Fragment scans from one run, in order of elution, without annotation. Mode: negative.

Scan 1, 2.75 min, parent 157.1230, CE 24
weak, up to 10%: 130.040 113.925 113.096 100.932 96.968 78.958
medium, 10 to 40%: 116.928 115.920 59.013
strong, over 40%: 157.123

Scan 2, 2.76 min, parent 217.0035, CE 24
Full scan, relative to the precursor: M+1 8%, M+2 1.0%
weak, up to 10%: 175.995 96.968
strong, over 40%: 217.003 174.992 59.013

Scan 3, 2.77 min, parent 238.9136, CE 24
weak, up to 10%: 238.913 209.948 178.959 140.817 116.927 78.957 61.987 60.016
medium, 10 to 40%: 194.906
strong, over 40%: 59.013

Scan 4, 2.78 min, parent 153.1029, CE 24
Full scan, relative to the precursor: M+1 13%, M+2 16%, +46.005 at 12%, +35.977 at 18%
medium, 10 to 40%: 151.039 118.899 67.029 52.988
strong, over 40%: 153.103 120.896 95.060 81.044 65.997 59.012

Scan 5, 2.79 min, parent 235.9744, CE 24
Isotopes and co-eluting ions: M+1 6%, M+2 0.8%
weak, up to 10%: 207.952 191.984
strong, over 40%: 59.013

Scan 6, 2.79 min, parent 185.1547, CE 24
weak, up to 10%: 166.036
medium, 10 to 40%: 183.103 159.014 141.128
strong, over 40%: 185.154

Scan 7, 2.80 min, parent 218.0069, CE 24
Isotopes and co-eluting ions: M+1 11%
weak, up to 10%: 96.968
strong, over 40%: 174.992 59.013

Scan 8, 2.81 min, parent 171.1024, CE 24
weak, up to 10%: 125.096 89.023 82.020 71.049 59.012
medium, 10 to 40%: 127.112 127.076
strong, over 40%: 171.102

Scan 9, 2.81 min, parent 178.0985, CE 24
weak, up to 10%: 91.920 90.922
medium, 10 to 40%: 178.098 120.056 96.969 92.928 90.932 89.924 78.958
strong, over 40%: 59.013

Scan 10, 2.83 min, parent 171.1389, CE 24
weak, up to 10%: 112.122
medium, 10 to 40%: 140.835 127.112 127.076 122.002 89.023 78.958 71.049 59.012
strong, over 40%: 171.139

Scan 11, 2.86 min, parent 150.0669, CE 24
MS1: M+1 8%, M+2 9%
medium, 10 to 40%: 136.015 133.076 108.044 81.044 80.049
strong, over 40%: 150.067 118.899 92.024 65.997 65.013

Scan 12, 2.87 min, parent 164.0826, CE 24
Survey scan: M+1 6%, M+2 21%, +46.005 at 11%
medium, 10 to 40%: 164.083 149.009 142.924 106.040 59.012
strong, over 40%: 138.055 121.028 118.924 96.968 90.922

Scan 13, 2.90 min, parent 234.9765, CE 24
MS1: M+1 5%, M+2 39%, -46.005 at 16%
weak, up to 10%: 207.952 191.984
strong, over 40%: 59.013

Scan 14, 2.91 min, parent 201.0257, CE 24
weak, up to 10%: 199.134 155.903 116.928
medium, 10 to 40%: 201.025 199.170 157.035
strong, over 40%: 59.013

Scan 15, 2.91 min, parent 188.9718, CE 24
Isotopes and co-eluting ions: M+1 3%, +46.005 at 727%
weak, up to 10%: 146.961 78.958
medium, 10 to 40%: 188.972 161.012 160.016 143.019 105.045
strong, over 40%: 160.976 159.014 59.013

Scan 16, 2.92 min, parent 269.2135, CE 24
medium, 10 to 40%: 262.803 108.123
strong, over 40%: 269.214 59.013

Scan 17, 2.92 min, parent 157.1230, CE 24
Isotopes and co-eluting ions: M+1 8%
weak, up to 10%: 130.040 116.927 113.925 113.096 100.932 99.924 97.065
medium, 10 to 40%: 59.013
strong, over 40%: 157.123 115.920

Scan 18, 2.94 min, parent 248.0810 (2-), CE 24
medium, 10 to 40%: 466.784 380.096 207.335 201.232 148.987 140.591 135.651 82.232 64.083
strong, over 40%: 248.080

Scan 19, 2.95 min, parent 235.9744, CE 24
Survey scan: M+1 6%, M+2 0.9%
weak, up to 10%: 207.953 191.983
strong, over 40%: 59.013

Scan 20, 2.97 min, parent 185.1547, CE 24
weak, up to 10%: 183.139 152.025 76.067
medium, 10 to 40%: 159.014 59.012
strong, over 40%: 185.154

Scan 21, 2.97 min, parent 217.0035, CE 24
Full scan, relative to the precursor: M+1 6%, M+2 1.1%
weak, up to 10%: 60.016
strong, over 40%: 217.003 174.992 59.013

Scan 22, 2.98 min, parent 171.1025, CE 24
weak, up to 10%: 110.913 78.958 62.920 59.013
medium, 10 to 40%: 127.112 89.023
strong, over 40%: 171.102

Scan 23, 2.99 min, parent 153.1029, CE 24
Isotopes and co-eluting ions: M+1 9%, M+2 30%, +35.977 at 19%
medium, 10 to 40%: 138.095 66.033
strong, over 40%: 153.103 136.016 109.040 95.060 81.044 67.029 65.997 59.012

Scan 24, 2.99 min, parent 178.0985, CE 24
weak, up to 10%: 120.056 91.920 90.923 78.958
medium, 10 to 40%: 178.098 96.969 92.928 90.932 89.924
strong, over 40%: 59.013

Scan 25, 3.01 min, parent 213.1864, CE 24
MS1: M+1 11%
weak, up to 10%: 187.052 130.827 59.012
medium, 10 to 40%: 180.859 168.920 78.958
strong, over 40%: 213.186

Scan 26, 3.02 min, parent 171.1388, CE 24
weak, up to 10%: 168.988 125.097 119.072
medium, 10 to 40%: 164.010 144.998 127.112 127.076 89.023
strong, over 40%: 171.139

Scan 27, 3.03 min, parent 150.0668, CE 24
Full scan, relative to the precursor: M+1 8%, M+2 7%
medium, 10 to 40%: 150.067 136.015 133.077 109.039 105.070 91.029 80.049
strong, over 40%: 118.899 65.997 65.013

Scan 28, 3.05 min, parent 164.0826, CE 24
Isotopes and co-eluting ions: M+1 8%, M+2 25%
medium, 10 to 40%: 78.958
strong, over 40%: 164.082 138.055 121.028 118.924 115.920 106.040 96.968 90.922 59.012

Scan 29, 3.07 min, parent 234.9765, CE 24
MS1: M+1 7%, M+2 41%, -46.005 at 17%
weak, up to 10%: 207.952 191.983
strong, over 40%: 59.013

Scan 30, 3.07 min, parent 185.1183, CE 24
medium, 10 to 40%: 159.014 141.091 73.985 59.012
strong, over 40%: 185.118

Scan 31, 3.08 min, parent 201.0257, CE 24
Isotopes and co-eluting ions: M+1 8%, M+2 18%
weak, up to 10%: 199.134 159.014 157.034 116.927
medium, 10 to 40%: 201.025 199.170
strong, over 40%: 59.013

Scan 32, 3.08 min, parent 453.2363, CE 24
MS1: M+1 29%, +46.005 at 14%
strong, over 40%: 314.335 253.754 175.679 115.352 97.403 91.633 65.813 62.145 59.012 58.366

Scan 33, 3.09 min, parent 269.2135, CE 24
medium, 10 to 40%: 187.010 174.067 160.177 137.060 53.004
strong, over 40%: 269.217 59.013

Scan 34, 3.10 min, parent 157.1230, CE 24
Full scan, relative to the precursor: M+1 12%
weak, up to 10%: 139.076 116.928 113.926 113.096 100.932 98.938 57.974
medium, 10 to 40%: 115.920 59.012
strong, over 40%: 157.123

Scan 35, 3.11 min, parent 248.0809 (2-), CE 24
weak, up to 10%: 157.051 121.541 114.272 96.633 85.654 82.826 80.532 73.423 70.080
strong, over 40%: 248.080

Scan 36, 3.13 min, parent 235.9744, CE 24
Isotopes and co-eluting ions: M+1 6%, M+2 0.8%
weak, up to 10%: 191.984
strong, over 40%: 59.013

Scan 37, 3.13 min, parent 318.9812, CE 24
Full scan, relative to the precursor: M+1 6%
weak, up to 10%: 309.922 176.178 175.214 152.183 75.940 59.012
medium, 10 to 40%: 318.981 118.992
strong, over 40%: 168.989

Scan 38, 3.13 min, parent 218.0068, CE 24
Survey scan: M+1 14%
weak, up to 10%: 218.007 96.968
strong, over 40%: 174.992 59.013

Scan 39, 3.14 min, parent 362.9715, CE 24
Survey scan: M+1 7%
medium, 10 to 40%: 318.981 224.124 169.833 118.991
strong, over 40%: 168.989

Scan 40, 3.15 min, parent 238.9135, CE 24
weak, up to 10%: 238.913 209.948 195.139 92.076 78.958 61.987 60.016
medium, 10 to 40%: 194.906 116.927
strong, over 40%: 59.013

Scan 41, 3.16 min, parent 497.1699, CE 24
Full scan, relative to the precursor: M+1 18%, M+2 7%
medium, 10 to 40%: 479.112 455.318 371.235 296.229 235.265
strong, over 40%: 497.169

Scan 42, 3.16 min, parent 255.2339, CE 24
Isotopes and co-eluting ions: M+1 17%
weak, up to 10%: 253.218
strong, over 40%: 255.234

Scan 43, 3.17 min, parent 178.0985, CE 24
weak, up to 10%: 91.920 90.923 78.958
medium, 10 to 40%: 178.098 120.056 96.968 92.928 90.932 89.924
strong, over 40%: 59.013

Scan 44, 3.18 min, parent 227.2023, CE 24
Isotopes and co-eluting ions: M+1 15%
weak, up to 10%: 59.012
strong, over 40%: 227.202

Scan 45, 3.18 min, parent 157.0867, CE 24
weak, up to 10%: 96.969
medium, 10 to 40%: 116.928 114.933 113.925 113.096 100.932 99.924
strong, over 40%: 157.087 115.920 59.012

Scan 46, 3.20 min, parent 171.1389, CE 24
medium, 10 to 40%: 169.087 144.999 89.023 59.013 58.029
strong, over 40%: 171.138 127.112

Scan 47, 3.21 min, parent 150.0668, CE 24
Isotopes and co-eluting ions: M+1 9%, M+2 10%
medium, 10 to 40%: 118.898 109.040 108.019 105.070 92.024 80.049
strong, over 40%: 150.067 136.016 65.997 65.013

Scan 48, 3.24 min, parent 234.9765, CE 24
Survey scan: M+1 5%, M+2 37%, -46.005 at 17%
weak, up to 10%: 207.953 191.983
strong, over 40%: 59.013

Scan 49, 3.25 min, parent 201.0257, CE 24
weak, up to 10%: 199.133 159.014 116.928
medium, 10 to 40%: 201.026 199.170 157.035
strong, over 40%: 59.013

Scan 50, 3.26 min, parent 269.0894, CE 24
medium, 10 to 40%: 267.234 263.946 256.246 204.046 161.883
strong, over 40%: 59.013

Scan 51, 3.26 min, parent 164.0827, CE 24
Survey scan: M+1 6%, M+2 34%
medium, 10 to 40%: 164.082 151.952 142.925 118.924 115.919 105.044 59.013
strong, over 40%: 96.969 91.930 90.922

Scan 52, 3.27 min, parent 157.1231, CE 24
weak, up to 10%: 116.927 113.096 99.925 98.938 57.974
medium, 10 to 40%: 113.925 100.932 59.013
strong, over 40%: 157.123 115.920

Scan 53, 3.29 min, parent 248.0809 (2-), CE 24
weak, up to 10%: 429.561 141.015 123.854 109.474 68.520 60.145
medium, 10 to 40%: 184.002
strong, over 40%: 248.081

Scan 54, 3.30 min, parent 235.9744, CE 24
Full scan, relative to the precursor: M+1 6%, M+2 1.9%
weak, up to 10%: 235.975 207.952 191.983
strong, over 40%: 59.013

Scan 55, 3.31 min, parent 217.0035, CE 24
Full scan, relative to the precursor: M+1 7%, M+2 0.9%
weak, up to 10%: 175.996
strong, over 40%: 217.003 174.992 59.013

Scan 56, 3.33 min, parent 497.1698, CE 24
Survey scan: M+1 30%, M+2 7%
medium, 10 to 40%: 332.623 307.800 184.516 161.246 138.482 136.756 131.631 84.090 74.752
strong, over 40%: 497.171

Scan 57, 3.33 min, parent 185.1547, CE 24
medium, 10 to 40%: 183.139 142.025 141.129 104.048 101.133 76.036 59.012
strong, over 40%: 185.155 159.015

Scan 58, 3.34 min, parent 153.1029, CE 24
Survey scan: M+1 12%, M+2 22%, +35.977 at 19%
medium, 10 to 40%: 103.976 85.990
strong, over 40%: 153.102 136.016 125.168 95.061 81.045 68.013 65.997 59.012

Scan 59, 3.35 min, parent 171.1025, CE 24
weak, up to 10%: 127.075 123.102 111.019 58.029 57.033
medium, 10 to 40%: 153.091 127.112 125.096 89.023
strong, over 40%: 171.102

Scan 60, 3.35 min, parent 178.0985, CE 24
weak, up to 10%: 120.056 91.920 90.932 90.923 78.958
medium, 10 to 40%: 178.099 96.968 92.928 89.924
strong, over 40%: 59.013

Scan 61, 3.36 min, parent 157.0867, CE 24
weak, up to 10%: 139.076 130.040 113.926 96.969
medium, 10 to 40%: 116.928 113.096 100.932
strong, over 40%: 157.086 115.920 59.013

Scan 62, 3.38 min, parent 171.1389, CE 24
weak, up to 10%: 168.989 144.055 113.128 83.024 59.012
medium, 10 to 40%: 169.122 127.112 89.023
strong, over 40%: 171.139

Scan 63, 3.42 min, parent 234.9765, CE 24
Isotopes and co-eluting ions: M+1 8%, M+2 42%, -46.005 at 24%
weak, up to 10%: 207.952 191.984
strong, over 40%: 59.013

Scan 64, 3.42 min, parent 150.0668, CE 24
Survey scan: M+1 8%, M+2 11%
medium, 10 to 40%: 144.189 124.040 118.898 80.049
strong, over 40%: 136.016 109.040 106.040 92.024 65.997 65.013

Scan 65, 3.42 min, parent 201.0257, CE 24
weak, up to 10%: 199.134 116.928
medium, 10 to 40%: 201.026 199.171 157.035
strong, over 40%: 59.013

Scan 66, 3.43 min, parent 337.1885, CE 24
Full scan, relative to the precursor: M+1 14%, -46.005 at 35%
strong, over 40%: 201.533 77.913 74.005 60.640 53.804

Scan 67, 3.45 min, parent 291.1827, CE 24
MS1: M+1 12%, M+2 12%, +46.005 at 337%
medium, 10 to 40%: 87.972 83.894
strong, over 40%: 266.110 157.847 150.062 135.834 101.023

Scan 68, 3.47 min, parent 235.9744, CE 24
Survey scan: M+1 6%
weak, up to 10%: 207.952 191.984
strong, over 40%: 59.013

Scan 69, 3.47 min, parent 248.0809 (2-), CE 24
weak, up to 10%: 236.085 177.341 118.306 94.464 80.378 78.383 76.968 64.402
medium, 10 to 40%: 184.002
strong, over 40%: 248.080

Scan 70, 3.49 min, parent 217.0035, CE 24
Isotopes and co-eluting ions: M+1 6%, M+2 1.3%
weak, up to 10%: 60.016
strong, over 40%: 217.003 174.992 59.013

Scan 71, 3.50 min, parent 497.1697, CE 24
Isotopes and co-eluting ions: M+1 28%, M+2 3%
weak, up to 10%: 52.973
medium, 10 to 40%: 436.995 417.212 223.746 171.983 125.936
strong, over 40%: 497.169

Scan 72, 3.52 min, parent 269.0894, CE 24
medium, 10 to 40%: 267.233
strong, over 40%: 59.012

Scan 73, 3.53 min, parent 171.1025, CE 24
weak, up to 10%: 83.049 71.049 67.010 59.012
medium, 10 to 40%: 169.122 127.112 125.096
strong, over 40%: 171.102

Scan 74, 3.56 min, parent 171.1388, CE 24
weak, up to 10%: 142.031 63.983
medium, 10 to 40%: 169.122 153.092 144.999 127.112 127.075 89.023 83.024
strong, over 40%: 171.139

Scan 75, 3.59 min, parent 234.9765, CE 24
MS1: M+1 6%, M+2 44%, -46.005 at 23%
weak, up to 10%: 207.953 191.984
strong, over 40%: 59.013

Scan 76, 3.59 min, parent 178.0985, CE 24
weak, up to 10%: 120.056 106.927 92.928 90.922
medium, 10 to 40%: 178.098 96.968 91.920 90.932 89.924
strong, over 40%: 59.013

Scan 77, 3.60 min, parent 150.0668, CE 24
medium, 10 to 40%: 150.067 105.044 102.087
strong, over 40%: 136.016 133.076 118.899 109.039 91.930 65.997 65.013

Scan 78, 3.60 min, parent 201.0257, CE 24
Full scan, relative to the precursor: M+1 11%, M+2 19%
weak, up to 10%: 199.134 159.015 157.035 116.927 92.075
medium, 10 to 40%: 201.025 199.170
strong, over 40%: 59.013

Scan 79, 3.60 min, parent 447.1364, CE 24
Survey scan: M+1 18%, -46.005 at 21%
medium, 10 to 40%: 312.684 263.718 59.012
strong, over 40%: 447.136

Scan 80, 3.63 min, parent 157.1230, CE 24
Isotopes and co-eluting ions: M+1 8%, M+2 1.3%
weak, up to 10%: 155.107 139.075 116.927 113.096 99.924
medium, 10 to 40%: 113.925 100.932 59.012
strong, over 40%: 157.123 115.920

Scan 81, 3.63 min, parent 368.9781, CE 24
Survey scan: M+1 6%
weak, up to 10%: 208.145 92.076 91.882 82.903
medium, 10 to 40%: 368.980 218.987 118.991
strong, over 40%: 168.989

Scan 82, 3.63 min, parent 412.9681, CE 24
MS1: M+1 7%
weak, up to 10%: 297.093 287.715 118.991 115.895 93.957 60.946
medium, 10 to 40%: 368.978 218.986
strong, over 40%: 168.989

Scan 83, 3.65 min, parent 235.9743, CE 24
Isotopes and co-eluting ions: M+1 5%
weak, up to 10%: 191.983
strong, over 40%: 59.013

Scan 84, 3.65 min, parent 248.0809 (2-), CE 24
weak, up to 10%: 347.292 201.984 179.784 133.554 66.173 60.209 53.818 53.539 51.911
strong, over 40%: 248.081

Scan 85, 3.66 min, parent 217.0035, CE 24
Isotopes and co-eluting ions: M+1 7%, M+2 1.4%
weak, up to 10%: 215.009 175.995 60.016
strong, over 40%: 217.003 174.992 59.013

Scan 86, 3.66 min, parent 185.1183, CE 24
medium, 10 to 40%: 183.139 171.863 159.014 141.128 125.097
strong, over 40%: 185.118

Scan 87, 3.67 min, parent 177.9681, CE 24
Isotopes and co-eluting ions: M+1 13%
weak, up to 10%: 120.056 92.928 89.924
medium, 10 to 40%: 137.024 136.016 96.968 93.033 91.920 90.932
strong, over 40%: 59.013

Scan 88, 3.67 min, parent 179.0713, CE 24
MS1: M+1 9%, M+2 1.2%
weak, up to 10%: 120.056 96.968 93.033 92.928 91.920 89.924
medium, 10 to 40%: 137.024 136.016 59.013
strong, over 40%: 179.071

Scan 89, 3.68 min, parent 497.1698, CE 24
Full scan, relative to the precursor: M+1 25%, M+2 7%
weak, up to 10%: 356.717 231.796
medium, 10 to 40%: 171.983
strong, over 40%: 497.168

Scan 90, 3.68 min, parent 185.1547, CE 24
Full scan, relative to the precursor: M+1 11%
weak, up to 10%: 58.028
medium, 10 to 40%: 183.140 159.014 141.092 89.895 65.965 59.012
strong, over 40%: 185.154

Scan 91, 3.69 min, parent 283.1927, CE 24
medium, 10 to 40%: 277.735 270.132 264.199 195.830 97.015 79.089 59.012
strong, over 40%: 283.194 281.250 239.202

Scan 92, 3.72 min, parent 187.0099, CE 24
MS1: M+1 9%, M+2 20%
weak, up to 10%: 152.830 143.019 76.044
medium, 10 to 40%: 187.010 185.154 185.117 160.016 125.096 59.013
strong, over 40%: 159.014

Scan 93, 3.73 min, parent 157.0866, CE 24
weak, up to 10%: 99.925 98.938
medium, 10 to 40%: 116.927 114.933 113.925 113.096 100.932 59.013
strong, over 40%: 157.086 115.920

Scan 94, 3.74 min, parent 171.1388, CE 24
weak, up to 10%: 127.960 71.049 59.013
medium, 10 to 40%: 144.999 127.112 92.076 89.023
strong, over 40%: 171.139

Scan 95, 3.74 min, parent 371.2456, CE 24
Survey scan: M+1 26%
medium, 10 to 40%: 320.741 233.967 209.932 96.900 57.063
strong, over 40%: 371.246 83.049

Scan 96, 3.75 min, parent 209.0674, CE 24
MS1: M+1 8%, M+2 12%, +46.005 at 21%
medium, 10 to 40%: 191.057 176.858 107.925
strong, over 40%: 209.067 119.962

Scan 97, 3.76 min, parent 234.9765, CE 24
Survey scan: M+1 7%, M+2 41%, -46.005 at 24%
weak, up to 10%: 207.952 191.984
strong, over 40%: 59.013

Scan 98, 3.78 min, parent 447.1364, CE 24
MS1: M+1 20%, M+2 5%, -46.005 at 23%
medium, 10 to 40%: 351.775 224.877 204.064 71.975
strong, over 40%: 447.137

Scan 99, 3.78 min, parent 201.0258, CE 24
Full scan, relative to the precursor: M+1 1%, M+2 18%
weak, up to 10%: 199.134 159.014 116.927
medium, 10 to 40%: 201.025 199.170 157.035
strong, over 40%: 59.013

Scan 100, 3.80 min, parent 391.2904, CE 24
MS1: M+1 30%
medium, 10 to 40%: 254.464 66.823 56.836 53.641
strong, over 40%: 59.013

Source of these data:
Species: Homo sapiens
Mass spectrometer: Thermo Q Exactive Orbitrap
Run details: genotype: IFITM3 overexpression; material: cultured cells; strain: THP1; chromatography: Reversed phase; ACQUITY UPLC HSS T3 (150 x 2.1mm,1.8um); group: THP1 Oe-IFITM3
Project: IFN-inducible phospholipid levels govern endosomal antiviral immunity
